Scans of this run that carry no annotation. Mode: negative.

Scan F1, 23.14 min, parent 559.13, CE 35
513.23 100
514.13 86
490.35 85
512.32 81
539.25 67
511.01 28
500.73 27
515.95 25
422.10 24
514.96 23
527.46 21
540.28 20
470.67 19
339.45 17
349.93 16
248.75 16
416.50 16
280.26 14

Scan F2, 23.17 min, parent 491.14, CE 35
292.93 100
444.76 53
444.08 14
422.79 10
293.86 9
445.60 8
354.90 6
447.20 6
413.02 4
423.70 3
431.24 3
406.01 3
448.07 2
462.46 2
171.02 2
269.09 2
221.32 2
446.30 1

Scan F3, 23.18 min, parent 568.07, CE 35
347.88 100
206.97 28
304.10 18
522.70 14
521.89 10
521.01 8
510.96 7
523.32 7
500.81 6
499.75 6
520.35 5
430.84 4
416.75 4
482.50 4
498.10 4
548.41 4
430.19 3
218.87 3

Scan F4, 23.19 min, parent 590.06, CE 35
448.90 100
522.76 84
304.16 68
531.86 65
544.05 62
207.02 52
521.76 28
450.03 24
545.13 23
532.84 20
520.69 17
542.94 16
546.41 15
510.33 11
305.15 10
541.58 10
531.19 9
491.68 9

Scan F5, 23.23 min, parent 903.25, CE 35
609.09 100
590.99 75
301.02 72
299.97 67
637.04 33
610.16 31
723.16 28
834.73 23
855.64 20
856.73 16
271.05 15
832.60 15
343.09 13
741.17 13
833.32 12
854.79 12
742.40 11
255.03 11

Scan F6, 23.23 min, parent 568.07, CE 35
347.74 100
207.00 22
303.99 21
521.89 14
522.98 12
500.82 10
520.86 8
218.88 5
511.01 5
499.01 4
348.69 4
476.24 4
550.72 4
407.38 2
483.84 2
559.67 2
465.12 2
320.98 2

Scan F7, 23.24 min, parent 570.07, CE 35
347.81 100
348.85 35
522.94 22
206.99 21
502.82 20
523.83 14
500.84 12
501.95 11
304.05 11
524.89 11
349.78 10
510.97 8
208.09 8
484.52 8
407.15 7
480.82 4
550.73 4
407.98 4

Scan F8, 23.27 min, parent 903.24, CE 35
608.99 100
300.96 61
300.01 52
591.18 48
637.12 44
343.02 36
610.09 34
723.11 31
741.06 26
835.11 10
856.87 9
833.92 9
302.12 9
638.20 9
372.99 8
546.95 8
271.00 7
298.90 7

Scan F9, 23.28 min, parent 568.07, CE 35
347.90 100
304.22 18
206.96 16
521.89 15
500.39 10
522.66 7
520.30 6
218.94 5
508.86 5
551.08 4
521.17 3
430.49 3
499.03 2
271.03 2
315.91 2
407.37 2
322.81 2
523.68 2

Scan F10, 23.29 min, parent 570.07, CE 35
347.81 100
348.89 40
207.04 19
523.83 16
522.82 15
500.77 14
524.82 14
503.00 12
407.17 12
349.82 9
480.59 8
304.17 8
501.77 8
466.88 6
526.72 6
416.69 5
432.94 4
218.91 3

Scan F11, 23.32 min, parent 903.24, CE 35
609.04 100
301.05 54
300.08 49
342.96 38
637.16 36
591.14 32
610.06 30
740.99 22
723.08 19
271.04 15
592.09 15
855.39 11
885.30 10
835.32 9
299.30 8
302.00 7
573.23 7
297.08 7

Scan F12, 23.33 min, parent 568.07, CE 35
347.92 100
207.04 23
304.03 12
521.87 12
500.68 11
522.73 8
521.04 8
550.36 6
407.20 5
349.11 5
432.93 5
218.69 4
410.93 3
548.94 3
484.72 3
551.05 3
510.92 3
498.88 2

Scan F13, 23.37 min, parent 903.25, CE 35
609.12 100
301.01 72
299.96 54
343.10 38
591.10 37
610.16 35
637.07 34
741.23 21
723.03 18
834.45 15
724.16 13
854.78 13
855.93 13
373.04 12
271.11 12
833.27 11
302.10 11
835.21 10

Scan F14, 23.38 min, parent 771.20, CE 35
609.04 100
591.01 65
300.98 55
300.03 52
724.66 38
505.13 24
752.89 23
592.09 21
723.82 18
610.13 15
725.98 15
562.92 12
700.57 12
270.92 10
343.25 10
409.12 9
688.19 8
548.51 8

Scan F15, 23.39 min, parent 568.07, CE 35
347.94 100
207.02 24
303.94 21
521.93 19
523.07 11
348.94 7
499.94 5
520.62 4
500.78 4
498.44 3
491.51 3
407.15 3
364.74 3
483.94 2
548.94 2
344.84 2
218.87 2
432.97 2

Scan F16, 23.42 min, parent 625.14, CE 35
298.97 100
271.02 21
299.99 15
317.09 8
255.04 5
227.04 3
296.97 3
272.10 3
578.81 3
203.01 2
316.11 2
579.80 2
607.41 2
230.97 1
300.97 1
596.42 1

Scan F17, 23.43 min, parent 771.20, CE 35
609.24 100
300.04 49
301.12 40
591.06 37
724.63 32
592.18 26
610.18 19
505.19 17
753.16 14
723.15 14
726.27 10
684.87 9
725.63 8
702.93 7
574.01 7
747.15 6
271.13 6
727.33 5

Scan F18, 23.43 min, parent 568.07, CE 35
347.89 100
207.01 19
521.90 9
304.14 8
520.78 8
500.94 6
500.23 5
498.87 5
511.03 5
522.99 5
218.97 4
524.00 3
348.87 3
507.88 2
525.15 2
550.56 2
242.95 2
530.97 2

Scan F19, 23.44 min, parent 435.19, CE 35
391.02 100
366.95 19
365.94 19
389.05 18
388.01 16
367.75 10
416.97 10
375.11 9
355.23 5
415.31 5
390.01 4
349.82 4
271.26 4
351.04 3
418.08 3
175.08 2
238.13 2
304.71 2

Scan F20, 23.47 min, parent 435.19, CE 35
391.06 100
366.92 19
388.02 17
416.93 14
365.87 9
375.20 7
350.88 7
415.08 6
388.93 5
389.95 5
349.97 5
418.07 4
376.17 4
373.43 4
355.12 3
333.98 3
322.88 3
191.12 3

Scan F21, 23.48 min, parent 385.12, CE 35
295.00 100
265.02 73
324.93 56
347.84 33
223.02 17
296.07 15
325.96 10
266.02 9
277.07 8
246.97 8
366.88 6
326.75 4
348.87 4
316.65 4
339.89 3
340.69 3
368.02 3
338.91 3

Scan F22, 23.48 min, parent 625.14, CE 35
298.94 100
271.03 26
300.06 13
578.46 9
579.44 5
317.01 4
271.90 4
297.03 3
556.02 3
255.16 2
461.17 2
606.56 2
300.90 2
231.08 2
244.23 2
540.61 2
489.07 2
521.18 2

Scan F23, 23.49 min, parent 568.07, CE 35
347.90 100
206.98 18
304.07 15
521.89 12
520.96 10
500.52 10
522.92 9
523.97 6
348.92 6
498.93 5
498.14 3
243.02 3
432.89 3
508.75 3
550.96 2
493.89 2
407.18 2
218.74 2

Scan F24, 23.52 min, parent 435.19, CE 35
391.10 100
366.80 20
390.50 12
365.78 11
388.82 10
387.87 8
375.17 8
389.51 5
416.98 5
350.87 4
367.70 4
376.44 3
415.15 3
355.17 3
206.88 2
190.77 2
344.20 2
349.01 2

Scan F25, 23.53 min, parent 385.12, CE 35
295.00 100
265.01 71
324.97 56
347.84 19
223.04 15
296.12 12
266.02 11
325.95 9
366.97 8
277.07 6
246.98 5
348.92 5
326.85 3
316.61 3
339.95 2
340.95 2
354.95 2
339.06 1

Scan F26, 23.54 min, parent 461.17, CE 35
415.04 100
402.91 36
415.96 19
392.95 5
403.91 3
404.80 3
161.01 3
218.92 2
413.90 2
303.98 2
416.93 2
310.81 2
300.20 2
441.73 2
392.28 1
442.71 1
394.07 1
207.01 1

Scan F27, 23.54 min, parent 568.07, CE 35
347.90 100
207.04 18
521.80 13
303.98 13
522.90 10
500.92 8
498.67 7
348.96 6
524.70 5
324.86 4
520.92 4
519.91 4
432.75 4
218.94 3
222.92 3
549.15 3
484.61 2
430.81 2

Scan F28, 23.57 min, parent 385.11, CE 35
295.02 100
264.99 81
325.01 61
296.03 17
223.08 14
347.79 11
266.08 11
325.97 10
366.98 9
277.13 8
348.90 4
247.09 4
316.93 4
267.06 3
326.81 2
224.13 2
355.05 1
248.39 1

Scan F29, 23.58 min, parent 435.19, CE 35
390.95 100
387.96 27
366.82 24
365.96 12
389.01 11
416.89 11
368.16 5
376.06 5
190.99 4
321.08 4
349.75 4
355.41 4
375.14 4
392.05 3
348.08 3
393.28 3
376.99 3
399.31 3

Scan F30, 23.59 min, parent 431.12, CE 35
385.05 100
347.84 65
386.07 63
387.10 44
207.00 28
383.44 25
412.66 19
363.70 19
362.03 19
411.28 17
267.08 15
303.87 14
362.91 12
278.78 12
388.17 12
294.85 11
329.83 9
412.03 9
